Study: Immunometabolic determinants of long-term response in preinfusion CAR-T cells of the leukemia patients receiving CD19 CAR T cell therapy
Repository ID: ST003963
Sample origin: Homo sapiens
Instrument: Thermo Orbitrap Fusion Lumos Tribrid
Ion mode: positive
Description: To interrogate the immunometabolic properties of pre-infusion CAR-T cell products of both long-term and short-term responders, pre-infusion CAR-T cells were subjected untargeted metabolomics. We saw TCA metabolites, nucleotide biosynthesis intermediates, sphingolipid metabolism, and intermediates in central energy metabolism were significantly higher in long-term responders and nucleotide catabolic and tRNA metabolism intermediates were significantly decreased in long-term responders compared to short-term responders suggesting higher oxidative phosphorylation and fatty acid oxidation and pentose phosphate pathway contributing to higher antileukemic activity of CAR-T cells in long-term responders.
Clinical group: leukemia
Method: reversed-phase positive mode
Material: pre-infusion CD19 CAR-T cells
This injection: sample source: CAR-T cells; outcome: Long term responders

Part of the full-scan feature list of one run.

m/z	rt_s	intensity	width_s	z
139.1117	875	2.8e5	102	-
153.0911	875	2.4e5	128	-
123.0804	875	2.1e5	123	-
120.0556	875	1.9e5	126	-
113.9636	876	1.2e6	5	-
141.0658	876	7.2e5	44	-
125.0363	876	5.4e5	11	-
130.0079	876	5.2e5	5	-
521.1370	876	2.5e5	80	1
227.2191	876	1.0e6	69	-
137.1324	876	8.0e5	4	-
113.0345	876	6.0e5	9	-
114.0549	876	5.0e5	24	-
128.0192	876	3.2e5	33	-
151.0754	876	1.6e5	105	-
224.0634	877	9.1e5	69	-
135.9453	877	5.9e5	7	-
300.0620	877	5.4e5	79	-
282.0510	877	2.6e5	65	-
115.0389	877	2.0e5	76	-
375.0955	878	5.9e5	77	-
110.0086	878	1.9e5	93	-
155.1067	878	1.9e5	100	-
137.0960	878	1.6e5	122	-
157.1223	878	1.6e5	92	-
124.0393	879	6.3e5	21	-
113.0345	879	6.2e5	7	-
285.0097	879	5.4e5	83	-
447.1180	879	4.5e5	100	-
142.0499	879	2.2e5	91	-
149.0234	879	1.8e5	126	-
283.0480	879	1.8e5	63	-
149.0449	879	6.3e5	103	-
130.0079	879	5.4e5	10	-
371.1290	879	3.5e5	76	-
229.0016	879	3.2e5	72	-
371.1235	879	3.2e5	17	-
430.0892	879	2.0e5	88	-
152.0707	879	1.8e5	123	-
118.9426	880	3.3e5	59	-
127.0502	880	2.4e5	110	-
113.9636	881	1.1e6	5	-
446.1207	881	7.1e5	100	-
268.1041	881	3.2e5	2	-
359.0285	881	2.9e5	84	-
145.1336	881	2.7e5	133	-
110.0600	881	2.0e5	125	-
124.0393	882	5.9e5	7	-
125.9862	882	4.9e5	14	-
178.2853	882	2.3e5	9	-
169.0346	882	1.7e5	87	-
371.0793	882	3.1e5	26	-
373.0807	884	1.1e6	77	-
127.0390	884	5.5e5	104	-
155.0815	884	5.5e5	133	1
128.9507	884	5.1e5	18	-
163.1481	884	1.9e5	124	-
503.1076	884	3.4e5	104	-
111.0804	885	1.7e5	100	-
137.1324	885	9.2e5	5	-
130.0498	885	5.2e5	5	-
224.0682	885	1.6e5	7	-
225.0607	886	6.9e5	73	-
116.9661	886	3.7e5	64	-
374.0810	886	3.5e5	72	-
473.4422	886	1.8e5	14	-
178.2831	887	2.4e5	5	-
113.9636	887	1.1e6	10	-
137.1324	888	7.9e5	5	-
113.0345	888	5.9e5	5	-
125.0364	888	5.2e5	8	-
126.0549	888	4.6e5	15	-
128.0706	888	2.2e5	129	-
164.0566	888	1.7e5	47	-
141.0546	888	1.7e5	105	-
227.0223	890	5.3e5	69	-
115.0865	890	4.9e5	21	-
185.1538	890	2.0e5	85	-
130.0079	891	5.3e5	5	-
301.0588	891	3.4e5	79	-
167.1066	891	2.1e5	134	-
139.9821	891	1.1e6	18	-
298.0828	891	7.6e5	75	-
113.0344	891	6.0e5	2	-
145.0496	891	3.5e5	86	-
139.0501	891	3.3e5	4	-
137.0593	891	2.3e5	123	-
359.0643	891	2.0e5	55	-
225.0430	892	1.0e6	69	-
112.0392	892	2.0e5	100	-
151.0242	893	1.7e5	87	-
